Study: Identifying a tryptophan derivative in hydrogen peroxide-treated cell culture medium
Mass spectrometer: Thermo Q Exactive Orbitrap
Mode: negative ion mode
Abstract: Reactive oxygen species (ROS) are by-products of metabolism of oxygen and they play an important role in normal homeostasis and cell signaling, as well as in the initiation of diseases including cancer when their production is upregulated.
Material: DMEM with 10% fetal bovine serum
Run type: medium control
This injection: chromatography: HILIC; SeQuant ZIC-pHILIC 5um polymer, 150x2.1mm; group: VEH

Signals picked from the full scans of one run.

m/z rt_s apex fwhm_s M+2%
239.0678 165 3.8e4 18 -
341.3061 167 1.4e5 18 -
249.1529 167 1.3e5 13 -
281.1218 167 1.1e5 13 -
301.2173 167 9.8e4 18 -
259.2463 167 7.9e4 15 -
106.0997 167 7.3e4 13 -
329.0470 167 5.2e4 11 -
343.3217 167 4.9e4 15 -
373.2961 167 3.2e4 12 -
249.0779 169 1.6e5 16 -
255.0878 169 1.3e5 20 -
299.2591 169 1.1e5 16 -
213.1856 169 1.1e5 14 -
283.3517 169 5.4e4 16 -
209.1542 169 5.3e4 17 -
312.2909 169 3.7e4 13 -
239.2015 169 3.2e4 13 -
271.2280 170 1.8e5 16 -
269.2123 170 1.8e5 13 -
255.3082 170 1.4e5 16 -
315.2905 170 1.4e5 16 -
225.1856 170 9.1e4 11 -
205.1592 170 9.0e4 16 -
239.1286 170 8.9e4 12 -
319.1551 170 8.7e4 9 -
295.1553 170 7.8e4 10 -
313.2386 170 7.2e4 16 -
280.2646 170 7.0e4 19 -
311.2229 170 6.3e4 14 -
375.2485 170 6.2e4 13 -
355.1683 170 5.9e4 14 -
291.1604 170 5.9e4 10 -
71.0127 170 5.6e4 39 -
389.3279 170 4.9e4 14 -
253.1598 170 4.7e4 10 -
195.1384 170 4.5e4 10 -
235.1701 170 3.5e4 50 -
130.0863 170 3.4e4 26 -
385.1661 172 2.0e5 12 -
265.1081 172 1.8e5 17 -
220.1464 172 1.0e5 10 -
249.1494 172 1.0e5 20 -
385.1789 172 7.0e4 14 -
207.1386 172 6.6e4 16 -
763.5636 172 5.5e4 25 -
247.0720 172 5.3e4 10 -
315.2543 172 5.1e4 16 -
233.1545 172 5.0e4 19 -
242.0699 172 4.5e4 10 -
293.2672 172 3.9e4 8 -
215.1648 172 3.6e4 18 -
98.9658 172 2.4e4 10 -
380.1369 174 1.7e5 15 -
269.1396 174 1.4e5 12 -
185.1540 174 1.2e5 17 -
234.0641 174 1.0e5 15 -
270.2440 174 9.0e4 15 -
121.0284 174 8.2e4 74 -
241.1443 174 7.8e4 12 -
599.3220 174 5.7e4 19 -
135.0441 174 5.0e4 24 -
197.1541 174 4.5e4 12 -
321.1709 174 4.3e4 12 -
352.1306 174 4.3e4 10 -
289.1447 174 3.5e4 8 -
243.1964 174 3.3e4 8 -
286.0908 175 5.8e4 13 -
285.2073 175 5.1e4 13 -
227.1650 175 4.0e4 10 -
221.1308 175 2.9e4 8 -
136.8621 175 2.7e4 24 -
215.9701 177 1.3e5 10 -
187.1333 177 4.6e4 15 -
169.1225 177 4.5e4 14 -
217.9672 177 4.3e4 10 -
213.1492 177 3.9e4 16 -
253.1445 179 8.2e4 20 -
365.1396 179 5.8e4 16 -
195.9683 179 3.6e4 31 -
298.1450 180 1.1e5 19 -
329.1907 180 1.0e5 11 -
584.3587 180 8.9e4 20 -
333.1977 180 7.3e4 11 -
582.3431 180 6.4e4 19 -
311.1862 180 5.6e4 9 -
503.1907 180 5.4e4 16 -
480.3105 180 4.4e4 13 -
196.0245 180 3.9e4 12 -
478.2949 180 3.9e4 13 -
249.0321 180 3.8e4 6 -
464.3155 180 3.4e4 14 -
498.2902 180 2.6e4 10 -
125.0539 180 2.5e4 31 -
227.0709 182 8.7e4 10 -
94.9961 182 4.7e4 43 -
436.2840 182 4.3e4 17 -
93.0275 182 2.9e4 56 -
230.9966 182 2.7e4 7 -
185.0463 182 2.6e4 28 -
83.0102 182 2.6e4 27 -
109.0190 182 2.2e4 41 -
254.1158 182 2.1e4 22 -
117.0196 183 1.3e5 31 -
199.0617 183 4.2e4 40 -
181.0723 183 3.9e4 35 -
287.2229 183 3.7e4 12 -
249.0892 183 3.1e4 12 -
214.0923 183 2.8e4 25 -
245.1154 183 2.6e4 22 -
119.0434 183 2.6e4 33 -
228.0999 183 2.5e4 28 -
146.0480 183 2.5e4 14 -
203.0568 183 2.5e4 28 -
108.0466 183 2.2e4 20 -
144.0431 183 2.2e4 20 -
221.0815 185 1.7e5 10 -
556.3271 185 1.2e5 17 -
223.1812 185 1.1e5 16 -
227.1220 185 1.1e5 13 -
121.0284 185 6.7e4 8 -
173.1175 185 6.2e4 13 -
166.0396 185 4.2e4 10 -
115.0291 185 3.9e4 27 -
199.1334 185 3.7e4 22 -
155.1068 185 3.6e4 25 -
240.0888 185 3.3e4 34 -
185.1111 185 3.1e4 17 -
99.0441 185 3.0e4 43 -
135.0383 185 2.8e4 44 -
174.0858 185 2.8e4 30 -
217.1090 185 2.7e4 13 -
111.0382 185 2.7e4 27 -
83.0376 185 2.5e4 31 -
183.0517 185 2.5e4 35 -
462.2998 185 2.4e4 9 -
109.0602 185 2.4e4 25 -
132.0288 185 2.4e4 17 -
96.0318 185 2.2e4 28 -
195.0881 185 2.1e4 19 -
173.0243 186 9.9e4 10 -
201.1126 186 5.0e4 8 -
329.2335 186 3.9e4 15 -
167.0369 186 2.8e4 7 -
238.1085 186 2.5e4 20 -
177.0913 186 2.5e4 11 -
165.0549 189 2.8e4 8 -
227.1285 189 2.6e4 19 -
353.2337 190 5.6e4 12 -
148.9516 190 3.5e4 9 -
190.0808 190 2.5e4 31 -
205.1088 190 2.5e4 22 -
296.1265 190 2.4e4 13 -
110.0712 190 2.4e4 45 -
198.0701 191 6.1e4 10 -
107.0558 191 5.7e4 9 -
138.0186 191 2.6e4 13 -
107.0156 193 5.4e4 27 -
141.0911 193 3.7e4 20 -
321.1919 193 2.4e4 9 -
94.9631 193 2.3e4 14 -
170.9846 194 2.7e4 6 -
213.0404 194 2.6e4 9 -
179.0706 195 3.0e4 6 -
227.0710 196 1.2e5 5 -
225.0073 196 6.4e4 8 -
159.1017 196 5.2e4 19 -
185.1176 196 5.1e4 30 -
341.2812 196 4.9e4 9 -
105.0585 196 3.4e4 24 -
245.1393 196 3.0e4 18 -
448.3076 196 2.7e4 13 -
195.0292 196 2.3e4 6 -
903.4682 196 2.3e4 14 -
102.0550 198 4.6e4 70 -
105.9806 198 4.2e4 14 -
97.0648 198 4.0e4 7 -
106.0995 198 4.0e4 17 -
165.0185 198 3.7e4 17 -
243.1712 198 3.6e4 8 -
213.1128 198 3.3e4 15 -
959.0248 198 2.8e4 14 -
160.0871 198 2.5e4 55 -
113.0596 198 2.4e4 23 -
106.0206 199 1.4e5 31 -
143.0353 199 5.6e4 8 -
182.0927 199 5.5e4 10 -
187.0984 199 3.0e4 9 -
163.0697 199 2.4e4 29 -
181.0513 199 2.3e4 8 -
229.1079 199 2.3e4 11 -
151.0392 199 2.1e4 11 -
106.0599 201 2.1e5 8 -
227.0711 201 1.6e5 8 -
171.1019 201 1.3e5 20 -
145.0860 201 1.0e5 9 -
107.0552 201 9.6e4 48 -
228.1602 201 6.6e4 6 -
127.0754 201 4.2e4 25 -
398.1473 202 1.7e5 6 -
237.1242 202 1.2e5 13 -
157.0861 202 1.2e5 16 -
241.0842 202 1.0e5 8 -
174.0586 202 9.3e4 6 -
129.0809 202 8.3e4 6 -
279.0334 202 6.6e4 16 -
185.0271 202 6.4e4 12 -
163.0755 202 6.3e4 6 -
281.1607 202 5.7e4 6 -
175.0970 202 5.5e4 8 -
154.0864 202 4.5e4 13 -
231.1235 202 4.2e4 6 -
206.0325 202 4.2e4 6 -
183.1019 202 3.9e4 14 -
189.1125 202 3.5e4 10 -
196.0245 202 3.3e4 7 -
237.1341 204 1.5e5 7 -
135.0748 204 1.3e5 12 -
182.0451 204 1.3e5 8 -
202.1079 204 1.2e5 7 -
236.0926 204 8.9e4 6 -
199.0967 204 6.2e4 9 -
167.0193 204 5.2e4 7 -
178.0658 204 4.6e4 6 -
214.1444 204 4.5e4 6 -
149.0598 204 4.3e4 9 -
169.0862 204 3.6e4 26 -
217.1078 204 3.6e4 6 -
227.0922 204 2.8e4 6 -
176.0458 204 2.8e4 55 -
155.0704 205 8.8e4 17 -
199.0244 205 4.3e4 16 -
94.9919 207 4.9e4 27 -
357.0621 207 4.3e4 14 -
178.0263 207 2.2e4 7 -
68.9840 208 6.1e4 19 -
116.9275 208 4.8e4 34 -
112.9404 208 4.7e4 14 -
85.9985 208 3.2e4 29 -
170.0814 208 2.8e4 14 -
283.1188 208 2.3e4 14 -
121.0284 210 8.4e4 21 -
146.9650 210 4.7e4 43 -
74.9927 210 4.4e4 38 -
140.0707 210 3.0e4 34 -
184.9673 210 2.9e4 23 -
112.6534 210 2.3e4 9 -
353.5493 210 2.2e4 11 -
169.0974 211 1.1e5 92 -
69.0049 211 1.0e5 14 -
98.9657 211 3.0e4 26 -
461.7742 211 2.5e4 22 -
124.0004 211 2.1e4 14 -
119.0350 212 4.5e4 8 -
195.0882 212 2.9e4 27 -
94.9630 212 2.8e4 13 -
91.0056 212 2.6e4 14 -
112.6549 212 2.6e4 10 -
116.0706 212 2.3e4 73 -
279.3468 212 2.1e4 17 -
106.0204 213 1.9e5 13 -
135.0441 213 1.3e5 29 -
107.0155 213 7.3e4 12 -
220.0335 213 5.0e4 9 -
229.9359 213 4.7e4 12 -
141.9228 213 3.4e4 50 -
128.0706 213 2.9e4 11 -
139.0059 213 2.8e4 27 -
141.0196 213 2.8e4 8 -
113.3149 213 2.7e4 14 -
187.0003 213 2.5e4 25 -
96.0192 213 2.5e4 39 -
135.0190 213 2.5e4 21 -
190.0615 213 2.4e4 18 -
157.1322 213 2.4e4 18 -
226.2716 213 2.3e4 9 -
194.0929 213 2.1e4 8 -
296.1268 213 2.1e4 13 -
114.9357 214 8.7e4 5 -
166.9565 214 7.0e4 199 -
123.0301 214 4.7e4 32 -
156.9421 214 4.2e4 13 -
115.4443 214 2.7e4 16 -
162.0300 214 2.4e4 53 -
178.0226 214 2.3e4 8 -
905.0776 214 2.2e4 15 -
106.0602 216 1.9e5 17 -
112.9193 216 1.2e5 17 -
226.9781 216 1.1e5 13 -
143.0353 216 8.9e4 8 -
137.0234 216 6.5e4 18 -
251.1049 216 6.3e4 13 -
199.0065 216 4.7e4 19 -
139.9746 216 3.3e4 76 -
241.1205 216 3.2e4 13 -
192.0772 216 3.2e4 39 -
132.0303 216 3.0e4 10 -
173.0573 216 2.7e4 35 -
181.0511 216 2.6e4 10 -
628.5242 216 2.6e4 26 -
205.1089 216 2.5e4 10 -
113.0499 217 1.6e5 14 -
122.9665 217 9.2e4 204 -
160.9485 217 2.3e4 395 -
353.5448 217 2.3e4 23 -
158.1259 217 2.3e4 8 -
272.0188 217 2.2e4 56 -
235.1701 217 2.2e4 15 -
141.0911 217 2.1e4 12 -
202.0286 218 1.3e5 13 -
151.0391 218 6.5e4 12 -
188.0346 218 4.0e4 23 -
131.0703 220 9.6e4 32 -
193.1074 220 5.6e4 19 -
180.0329 220 5.0e4 19 -
117.0546 220 2.9e4 53 -
164.0344 220 2.9e4 27 -
112.9002 220 2.7e4 13 -
145.0591 220 2.2e4 13 -
213.0553 221 6.3e4 13 -
171.0113 221 4.1e4 21 -
240.8993 221 3.7e4 6 -
140.9646 221 2.6e4 31 -
85.9985 222 2.9e4 41 -
120.6340 224 2.9e4 24 -
106.0199 225 1.9e5 13 -
143.0353 225 5.7e4 14 -
119.0352 225 4.9e4 10 -
82.0410 225 2.1e4 8 -
156.9412 226 2.9e4 52 -
121.0521 227 3.3e4 11 -
250.0366 227 2.9e4 95 -
91.0364 230 6.2e4 10 -
135.9700 230 2.7e4 62 -
179.0107 230 2.5e4 14 -
93.0003 231 2.0e5 19 -
113.0597 231 2.1e4 28 -
93.0178 233 1.8e5 17 -
209.0451 233 4.3e4 48 -
160.0429 233 3.6e4 35 -
125.1078 233 2.5e4 13 -
234.0770 233 2.4e4 37 -
162.9592 234 8.9e4 196 -
134.0059 234 5.6e4 14 -
91.0370 235 5.5e4 16 -
166.9777 237 3.7e4 12 -
166.0172 238 2.7e4 10 -
172.9906 239 1.9e5 12 -
91.0053 239 3.4e4 57 -
144.0431 243 2.5e4 42 -
83.0376 245 2.5e4 52 -
126.0550 245 2.2e4 178 -
106.0199 247 2.1e5 11 -
106.0593 247 1.8e5 13 -
107.0155 250 8.2e4 16 -
107.0558 250 6.9e4 8 -
128.0165 250 5.9e4 38 -
116.0424 250 2.5e4 29 -
152.0377 251 4.0e4 27 -
188.9856 251 2.7e4 8 -
180.0151 251 2.6e4 25 -
165.0409 252 2.2e4 15 -
132.8668 255 1.6e5 21 -
125.8992 255 1.5e5 21 -
195.9684 255 8.7e4 22 -
134.8638 255 8.6e4 21 -
154.9415 255 6.7e4 23 -
127.8963 255 5.3e4 21 -
221.8002 255 4.4e4 18 -
134.8651 255 4.4e4 22 -
154.9977 255 3.3e4 16 -
159.8859 255 2.4e4 17 -
134.0462 257 1.5e5 33 -
212.8343 257 1.1e5 15 -
214.8325 257 1.0e5 13 -
194.8680 257 9.5e4 13 -
125.8981 257 8.4e4 23 -
196.8662 257 8.2e4 15 -
203.8339 257 6.5e4 15 -
205.8321 257 6.1e4 13 -
205.8667 257 5.7e4 12 -
203.8685 257 5.6e4 13 -
204.9343 257 4.6e4 26 -
131.0203 257 4.4e4 38 -
216.8299 257 3.9e4 12 -
198.8644 257 2.3e4 8 -
107.9330 258 9.1e4 17 -
130.9302 258 2.4e4 15 -
98.9480 259 5.0e4 7 -
223.7980 259 4.6e4 17 -
225.7955 259 2.9e4 17 -
233.9845 261 2.4e4 18 -
136.8622 262 4.1e4 16 -
197.9666 262 4.0e4 22 -
206.9321 263 2.6e4 20 -
162.0550 263 2.1e4 23 -
93.0187 264 5.4e4 9 -
172.0397 264 3.5e4 44 -
163.9073 264 2.1e4 20 -
250.0845 267 3.8e4 39 -
